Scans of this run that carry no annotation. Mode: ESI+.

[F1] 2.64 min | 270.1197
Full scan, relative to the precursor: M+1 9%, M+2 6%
136.0670=100.0
137.0705=44.1
138.0727=11.1

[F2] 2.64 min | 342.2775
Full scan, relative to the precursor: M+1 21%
85.0316=100.0
136.0670=53.9
137.0689=28.8
342.2794=14.9
60.0827=11.2
138.0711=11.2
57.0352=7.4
95.0904=7.4
163.1545=7.4
192.0287=7.4
283.1998=7.4
69.0680=3.7
74.1017=3.7
76.0022=3.7
81.0692=3.7
93.0649=3.7
97.0284=3.7
124.9923=3.7

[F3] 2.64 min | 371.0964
136.0638=100.0
85.0354=10.3
101.0647=6.8
129.0629=6.8
190.0319=6.8
371.0983=6.8
48.9320=3.4
57.0660=3.4
98.9230=3.4
109.1006=3.4
111.0528=3.4
114.0736=3.4
157.1769=3.4
164.0209=3.4
192.0092=3.4
241.1016=3.4
242.2398=3.4
265.8864=3.4

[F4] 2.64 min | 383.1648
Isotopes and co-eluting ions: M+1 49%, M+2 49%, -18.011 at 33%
136.0638=100.0
100.0754=31.8
137.0656=23.9
85.0290=15.9
97.0326=15.9
110.9758=15.9
114.0676=15.9
129.0517=15.9
138.0661=15.9
230.0945=15.9
246.0321=15.9
247.1002=15.9
269.1204=15.9
270.1243=15.9
46.0206=8.0
119.0317=8.0
132.0577=8.0
134.0679=8.0

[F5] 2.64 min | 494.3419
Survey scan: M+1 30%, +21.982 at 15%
184.0793=100.0
322.3625=3.6
44.0486=2.7
340.3684=2.7

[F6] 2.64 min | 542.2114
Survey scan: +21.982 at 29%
136.0654=100.0
407.1418=91.6
184.0831=64.9
389.1400=22.9
483.2535=22.9
275.1015=17.2
114.0676=11.5
268.9429=11.5
349.1516=11.5
359.1326=11.5
370.0107=11.5
476.3242=11.5
48.0649=5.7
104.1108=5.7
146.9825=5.7
180.9863=5.7
195.0493=5.7
286.0592=5.7

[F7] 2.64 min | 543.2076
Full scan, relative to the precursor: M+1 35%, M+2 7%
136.0654=100.0
408.1463=62.8
390.1303=10.9
407.1560=4.9
184.0774=3.6
276.0954=3.6
137.0607=2.4
333.0447=2.4
350.1450=2.4
360.1240=2.4

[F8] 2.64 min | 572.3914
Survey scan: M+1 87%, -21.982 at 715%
572.3875=100.0
513.3193=76.6
408.1434=46.1
104.1094=43.6
136.0621=33.0
184.0812=13.2
268.1116=13.2
511.7095=13.2
86.1014=6.6
151.8906=6.6
184.9307=6.6
189.9447=6.6
276.1000=6.6
332.1118=6.6
350.9238=6.6
360.1320=6.6
390.1358=6.6
400.9440=6.6

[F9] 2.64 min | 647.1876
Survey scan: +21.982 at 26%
512.1292=100.0
184.0774=76.1
136.0687=72.3
513.3098=20.2
572.4042=20.2
104.1123=13.5
587.1716=13.5
647.1953=13.5
52.9475=6.7
86.0988=6.7
114.0676=6.7
129.0757=6.7
268.1070=6.7
409.4164=6.7
470.1272=6.7
511.1278=6.7
542.3696=6.7
609.1201=6.7

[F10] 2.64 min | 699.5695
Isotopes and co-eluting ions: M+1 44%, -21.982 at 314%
699.5731=100.0
640.4913=33.5
184.0793=6.1
516.5020=6.1
86.0988=2.4
71.0749=1.2
90.0994=1.2
92.0832=1.2
94.9247=1.2
104.1108=1.2
136.0703=1.2
146.9859=1.2
160.1349=1.2
315.6605=1.2
345.6808=1.2
359.0154=1.2
494.5144=1.2
512.1165=1.2

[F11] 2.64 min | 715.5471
184.0793=100.0
699.5693=29.2
715.5578=24.2
640.4771=14.3
656.4524=10.3
340.0547=7.4
338.0621=5.5
86.0949=3.7
162.9607=3.7
339.0551=3.7
343.0260=3.7
393.0699=3.7
446.0746=3.7
574.5312=3.7

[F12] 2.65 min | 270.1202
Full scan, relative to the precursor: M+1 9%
136.0654=100.0
137.0689=34.6
138.0678=15.7
114.0706=12.7

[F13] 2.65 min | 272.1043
136.0671=100.0

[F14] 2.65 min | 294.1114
136.0654=100.0
181.0128=3.6
119.0347=2.7

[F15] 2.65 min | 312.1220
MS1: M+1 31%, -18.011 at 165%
136.0654=100.0
175.0072=3.9
137.0672=2.6
141.0395=2.6

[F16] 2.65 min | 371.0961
136.0654=100.0
85.0316=22.6
129.0565=13.5
71.0856=9.0
176.0126=9.0
190.0222=9.0
43.0517=4.5
57.0692=4.5
83.0514=4.5
86.0376=4.5
97.1060=4.5
98.9147=4.5
101.0648=4.5
111.0425=4.5
132.9183=4.5
145.0787=4.5
159.0289=4.5
235.0367=4.5

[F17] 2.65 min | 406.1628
136.0638=100.0
137.0689=54.6
270.1197=24.5
269.1136=12.4
138.0678=8.4
268.1116=6.2

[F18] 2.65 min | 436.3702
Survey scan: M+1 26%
436.3686=100.0
136.0687=27.4
184.0774=17.1
137.0656=15.8
125.0001=13.9
60.0838=10.1
86.1015=10.1
269.1112=8.1
71.0737=4.0
138.0711=4.0
270.1266=4.0
62.9451=2.0
87.0941=2.0
114.0781=2.0
126.0851=2.0
166.0792=2.0
185.0913=2.0
186.0869=2.0

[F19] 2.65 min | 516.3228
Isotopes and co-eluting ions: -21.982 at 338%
457.2479=100.0
436.3686=77.8
311.2714=55.6
516.3296=55.6
146.9927=41.7
473.3109=27.8
86.1028=13.9
125.0017=13.9
162.8244=13.9
184.0793=13.9
225.1753=13.9
254.1282=13.9
295.1194=13.9
322.0724=13.9
401.4479=13.9
431.0857=13.9
436.2453=13.9
455.2696=13.9

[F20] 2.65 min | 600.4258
600.4178=100.0
104.1123=35.8
541.3621=30.2
184.0850=24.1
146.9859=12.1
516.3423=12.1
582.4273=12.1
86.0975=6.0
90.9874=6.0
98.9594=6.0
177.1181=6.0
185.0836=6.0
187.0851=6.0
258.0865=6.0
262.0573=6.0
311.2614=6.0
350.3160=6.0
351.9751=6.0

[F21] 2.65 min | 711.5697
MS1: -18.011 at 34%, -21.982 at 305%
652.4869=100.0
338.0622=51.0
444.0645=40.8
391.0719=32.6
179.0479=24.5
336.0626=24.5
528.4906=24.5
600.4213=24.5
86.1002=16.3
283.0650=16.3
285.0594=16.3
340.0677=16.3
341.0169=16.3
697.5488=16.3
121.1044=8.2
177.0527=8.2
183.8087=8.2
184.0889=8.2

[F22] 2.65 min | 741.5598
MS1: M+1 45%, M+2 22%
741.5641=100.0
682.4833=38.1
711.5598=4.8
162.9607=3.6
86.0989=3.1
558.4891=2.5
652.4904=2.5
600.5314=1.9
338.0622=1.3
680.3739=1.3
697.5599=1.3
739.2773=1.3

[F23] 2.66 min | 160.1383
101.0633=100.0
57.0363=59.3
50.9270=2.6
60.0806=2.6

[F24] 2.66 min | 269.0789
137.0689=100.0
136.0671=97.2

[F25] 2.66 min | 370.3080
136.0671=100.0
137.0689=92.2
85.0303=9.7

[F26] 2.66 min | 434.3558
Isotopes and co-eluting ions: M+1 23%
434.3570=100.0
86.0989=32.9
184.0755=23.1
125.0017=21.8
60.0817=6.0
71.0737=2.2
104.1108=2.2
136.0671=2.2
166.0701=2.2
85.0316=1.5
98.9874=1.5
370.3163=1.5
114.0136=0.7
187.8297=0.7
191.1844=0.7
222.0545=0.7
298.1499=0.7
366.2277=0.7

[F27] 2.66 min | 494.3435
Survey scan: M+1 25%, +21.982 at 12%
184.0793=100.0
434.3541=11.7
86.0962=3.5
104.1094=2.4
125.0017=2.4

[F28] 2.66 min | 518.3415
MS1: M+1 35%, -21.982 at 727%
459.2635=100.0
146.9842=58.9
518.3434=50.8
313.2855=38.0
86.1015=19.7
136.0703=19.7
184.0831=19.7
114.0721=9.8
268.1116=9.8
280.2747=9.8
335.2695=9.8
377.3076=9.8
500.4954=9.8
510.3815=9.8
40.0598=4.9
43.0544=4.9
67.0933=4.9
100.8783=4.9

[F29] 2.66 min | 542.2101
136.0671=100.0
407.1475=73.3
459.2606=21.9
389.1428=17.1
483.2690=12.8
518.3370=9.6
86.1015=6.4
114.0676=6.4
184.0717=6.4
258.8751=6.4
275.1015=6.4
104.1123=3.2
137.0393=3.2
140.1463=3.2
146.9893=3.2
167.8516=3.2
202.8812=3.2
232.9085=3.2

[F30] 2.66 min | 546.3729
487.2999=100.0
104.1094=78.5
546.3700=51.4
279.1019=12.3
184.0812=9.9
86.1015=7.4
136.0703=7.4
268.1185=7.4
106.1150=4.9
146.9876=4.9
275.0992=4.9
349.1412=4.9
407.1504=4.9
542.3271=4.9
110.9610=2.5
186.0830=2.5
286.8394=2.5
341.3284=2.5

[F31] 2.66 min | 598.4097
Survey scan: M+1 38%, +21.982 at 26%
598.4050=100.0
184.0793=70.9
104.1080=53.5
546.3798=47.2
487.3061=21.5
580.3839=21.5
279.0925=10.8
539.3398=10.8
70.9139=5.4
76.9337=5.4
84.9331=5.4
86.0871=5.4
124.9923=5.4
136.0621=5.4
192.2040=5.4
206.0967=5.4
216.1178=5.4
217.1127=5.4

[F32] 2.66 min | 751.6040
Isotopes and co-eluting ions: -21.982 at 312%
751.6096=100.0
692.5284=50.2
598.4119=30.5
184.0812=11.2
568.5341=11.2
580.3839=11.2
725.6078=11.2
53.0242=5.6
60.0882=5.6
79.8703=5.6
86.1002=5.6
96.1059=5.6
157.9125=5.6
193.7678=5.6
259.8982=5.6
284.1679=5.6
330.1095=5.6
578.4354=5.6

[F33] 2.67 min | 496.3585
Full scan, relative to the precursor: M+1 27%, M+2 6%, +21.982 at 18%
184.0794=100.0
119.0394=7.6
137.0492=5.4
110.0378=4.5
55.0302=2.2

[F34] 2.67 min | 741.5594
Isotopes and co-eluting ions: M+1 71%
741.5684=100.0
682.4837=30.6
86.0989=2.8
184.0775=2.3
162.9608=2.1
558.4927=2.0

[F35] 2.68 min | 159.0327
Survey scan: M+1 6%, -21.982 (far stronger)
130.0676=100.0
76.9276=66.7
98.9832=66.7
40.9048=33.3
43.0286=33.3
99.8647=33.3
117.0574=33.3
118.0463=33.3
131.0696=33.3
132.0804=33.3
142.0394=33.3
147.9776=33.3
46.9760=28.6
50.0552=28.6
52.9485=28.6
53.9059=28.6
54.0370=28.6
54.9885=28.6

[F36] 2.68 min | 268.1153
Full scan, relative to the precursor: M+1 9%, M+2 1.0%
136.0819=100.0
119.0394=4.1
57.0352=3.8
85.0316=2.8
73.0301=2.1

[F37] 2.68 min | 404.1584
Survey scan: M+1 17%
136.0671=100.0
268.1141=18.4

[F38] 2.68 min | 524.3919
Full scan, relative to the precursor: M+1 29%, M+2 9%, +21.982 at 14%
184.0813=100.0
524.3958=71.1
104.1109=68.7
506.3860=17.2
86.0989=3.9
341.3209=2.5

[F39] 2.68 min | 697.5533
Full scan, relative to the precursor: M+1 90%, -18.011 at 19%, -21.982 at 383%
697.5603=100.0
638.4802=55.2
524.3797=15.9
184.0813=10.9
514.4762=9.5
86.0976=3.4
506.3734=3.4
104.1109=3.2
341.3209=1.6

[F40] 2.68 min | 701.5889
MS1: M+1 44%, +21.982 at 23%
184.0794=100.0
701.5859=14.3

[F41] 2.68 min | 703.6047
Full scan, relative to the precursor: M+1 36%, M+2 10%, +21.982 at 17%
184.0813=100.0
703.6050=15.3

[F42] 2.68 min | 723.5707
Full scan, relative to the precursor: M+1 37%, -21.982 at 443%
184.0794=100.0
723.5768=67.0
703.6087=42.0
664.4926=22.3
540.4962=6.6
86.0976=3.5

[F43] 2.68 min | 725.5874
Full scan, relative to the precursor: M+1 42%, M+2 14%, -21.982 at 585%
725.5894=100.0
666.5084=27.4
723.5730=8.9
542.5140=3.7
86.0989=2.3
664.4926=2.2

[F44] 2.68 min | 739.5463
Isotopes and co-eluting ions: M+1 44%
725.5856=100.0
739.5453=32.8
666.5120=26.6
680.4659=14.2
542.5074=8.0
556.4852=2.3

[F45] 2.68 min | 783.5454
725.5969=100.0
739.5338=42.9
184.0794=29.3
680.4769=26.0
723.5617=23.6
262.0551=9.3
556.4587=9.3
61.9943=6.2
146.9809=6.2
263.0571=6.2
542.5042=6.2
598.5188=6.2
664.4890=6.2
666.5193=6.2
723.3235=6.2
724.5184=6.2
781.1419=6.2
162.9536=3.1

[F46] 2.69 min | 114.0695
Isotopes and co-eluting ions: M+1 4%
44.0514=100.0
43.0313=11.6
114.0690=2.2

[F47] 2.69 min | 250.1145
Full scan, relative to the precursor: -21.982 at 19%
114.0705=100.0
44.0505=6.9
86.0727=4.1

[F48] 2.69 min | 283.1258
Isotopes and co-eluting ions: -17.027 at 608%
114.0690=100.0
136.0637=7.8
86.0714=3.2

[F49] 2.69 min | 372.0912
136.0669=100.0
191.0249=6.4
112.0562=2.2
119.0438=2.0

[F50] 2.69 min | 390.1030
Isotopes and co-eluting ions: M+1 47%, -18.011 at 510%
136.0653=100.0
191.0230=5.9
97.0311=4.0
159.0323=4.0
177.0039=4.0

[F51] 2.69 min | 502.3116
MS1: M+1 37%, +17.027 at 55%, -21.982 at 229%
361.2848=100.0
459.2692=29.2
339.3033=17.5
443.2885=17.5
91.0557=11.7
99.0852=11.7
105.0737=11.7
120.9651=11.7
133.1046=11.7
136.0784=11.7
149.1353=11.7
161.1429=11.7
164.0244=11.7
269.2355=11.7
50.9059=5.8
67.0564=5.8
79.0559=5.8
81.0729=5.8

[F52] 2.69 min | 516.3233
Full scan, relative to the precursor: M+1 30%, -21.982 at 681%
457.2475=100.0
146.9857=63.2
516.3259=60.8
86.0988=23.1
311.2736=23.1
473.3288=23.1
195.0079=15.4
361.2928=15.4
40.9128=7.7
91.8850=7.7
112.0517=7.7
121.0997=7.7
127.0922=7.7
136.0604=7.7
164.0172=7.7
195.2121=7.7
203.1774=7.7
208.7581=7.7

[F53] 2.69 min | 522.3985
184.0792=100.0
104.1093=75.9
504.3665=13.7
86.0975=5.8
339.3059=4.4
258.1202=2.9

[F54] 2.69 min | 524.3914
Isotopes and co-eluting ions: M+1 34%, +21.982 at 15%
184.0792=100.0
524.3950=79.9
104.1107=74.9
522.3855=11.2
506.3821=11.2
86.0988=5.8
258.1202=2.2

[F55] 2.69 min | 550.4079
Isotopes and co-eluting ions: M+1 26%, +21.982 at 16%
550.4076=100.0
184.0811=96.8
104.1093=94.3
524.3854=39.7
532.4001=24.0
506.3885=7.0
258.1202=6.6
367.3309=5.2
86.0975=4.8
60.0827=2.4
341.3177=2.4

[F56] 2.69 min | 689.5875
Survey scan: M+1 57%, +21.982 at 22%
184.0792=100.0
689.5907=11.2
550.4076=3.3

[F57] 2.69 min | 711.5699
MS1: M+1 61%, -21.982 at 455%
184.0792=100.0
711.5704=97.7
652.4899=41.6
689.5833=32.3
528.4998=8.1
336.0674=6.5
338.0645=6.5
340.0571=4.9
86.0949=3.3
389.0648=3.3
391.0882=3.3
446.0802=3.3
671.5856=3.3

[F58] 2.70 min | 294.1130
136.0669=100.0
113.0476=4.4
119.0362=3.3
73.0324=2.2
99.0264=2.2
115.0271=2.2
134.0401=2.2
141.0394=2.2
159.0482=2.2

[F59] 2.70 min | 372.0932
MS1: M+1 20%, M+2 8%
136.0669=100.0
191.0249=5.3
165.0050=2.7
372.0949=2.6
119.0377=2.1

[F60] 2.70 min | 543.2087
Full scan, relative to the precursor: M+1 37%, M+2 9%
136.0653=100.0
408.1516=78.0
390.1411=9.2
276.0975=5.6
350.1447=4.0
543.2040=3.7

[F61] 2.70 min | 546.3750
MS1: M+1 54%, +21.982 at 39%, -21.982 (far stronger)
104.1093=100.0
487.2932=92.0
546.3728=67.6
136.0653=30.7
184.0811=17.7
268.1136=16.8
408.1459=15.9
86.0988=6.4
528.3674=6.4
279.1087=5.1
146.9892=3.9
108.9039=2.6
258.1270=2.6
262.0661=2.6
341.3255=2.6
390.1355=2.6
407.1472=2.6
410.1643=2.6

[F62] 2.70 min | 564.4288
104.1107=100.0
423.4048=98.2
564.4327=68.4
487.2963=59.0
546.3695=43.2
184.0792=42.8
44.0505=37.7
62.0606=19.2
392.4095=19.2
505.2727=19.2
142.0309=12.8
347.4203=12.8
429.1354=12.8
475.9006=12.8
503.3727=12.8
530.1198=12.8
152.8203=6.4
155.8283=6.4

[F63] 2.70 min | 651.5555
651.5640=100.0
52.9249=4.7
97.1017=4.7
119.0944=4.7
184.0830=4.7
267.2790=4.7
340.3007=4.7
538.3965=4.7
564.4094=4.7
135.1194=2.4
137.1313=2.4
140.1612=2.4
142.0476=2.4
146.9244=2.4
147.0829=2.4
151.1449=2.4
155.1764=2.4
173.8600=2.4

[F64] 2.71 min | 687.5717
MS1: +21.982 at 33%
184.0792=100.0
687.5698=27.0
651.5748=6.3
60.0805=3.1
104.1093=3.1
125.0095=3.1
194.9687=3.1
269.1156=3.1
379.3409=3.1
432.1130=3.1
536.7966=3.1
669.5731=3.1

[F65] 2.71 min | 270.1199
136.0668=100.0
137.0702=34.7
138.0691=16.3
119.0406=2.0

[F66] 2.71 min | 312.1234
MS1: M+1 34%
136.0668=100.0
137.0702=10.8
138.0691=4.6
113.0460=2.2
119.0391=2.2

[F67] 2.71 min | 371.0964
136.0668=100.0
112.0530=34.1
129.0578=6.9
111.0481=2.7
192.0088=2.7

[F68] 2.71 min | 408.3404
408.3385=100.0
86.0987=57.2
125.0077=37.8
184.0789=24.2
136.0668=18.2
60.0837=13.3
71.0747=5.3
137.0669=5.3
57.0680=2.7
62.9327=2.7
83.0538=2.7
102.9837=2.7
112.0486=2.7
147.0639=2.7
149.0287=2.7
158.0553=2.7
166.0716=2.7
233.9837=2.7

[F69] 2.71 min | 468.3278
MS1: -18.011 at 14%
184.0808=100.0
136.0635=23.6
86.0987=4.6
408.3470=4.6
327.2984=3.4
71.0771=2.3
104.1135=2.3
125.0030=2.3
137.0653=2.3
145.0462=2.3

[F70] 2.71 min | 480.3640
339.3029=100.0
480.3651=64.6
104.1092=23.2
184.0827=15.6
86.0987=8.5
240.1005=7.0
81.0716=4.8
308.3049=4.8
97.1044=3.9
125.0046=3.9
181.0351=3.9
265.2583=3.9
57.0361=2.9
69.0713=2.9
83.0896=2.9
95.0902=2.9
109.1048=2.9
111.0822=2.9

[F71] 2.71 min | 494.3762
184.0808=100.0
86.0974=2.9

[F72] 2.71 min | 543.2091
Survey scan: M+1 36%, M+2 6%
136.0668=100.0
408.1511=78.7
390.1350=10.6
276.0995=5.9
350.1416=3.9
510.3867=3.7
184.0789=3.1
543.2164=2.8
407.1608=2.3

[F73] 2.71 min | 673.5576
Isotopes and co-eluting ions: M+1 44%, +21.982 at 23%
184.0789=100.0
673.5638=7.2
408.1539=4.3
136.0635=2.2

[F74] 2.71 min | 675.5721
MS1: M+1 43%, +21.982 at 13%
184.0808=100.0
675.5714=7.3

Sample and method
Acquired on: ABI Sciex 6600 TripleTOF
Run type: pooled QC
This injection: chromatography: Reversed phase; ACQUITY UPLC BEH Amide (100 x 2.1mm,1.7um); sample source: MCF-7 cell; material: Breast cancer cells
Dataset: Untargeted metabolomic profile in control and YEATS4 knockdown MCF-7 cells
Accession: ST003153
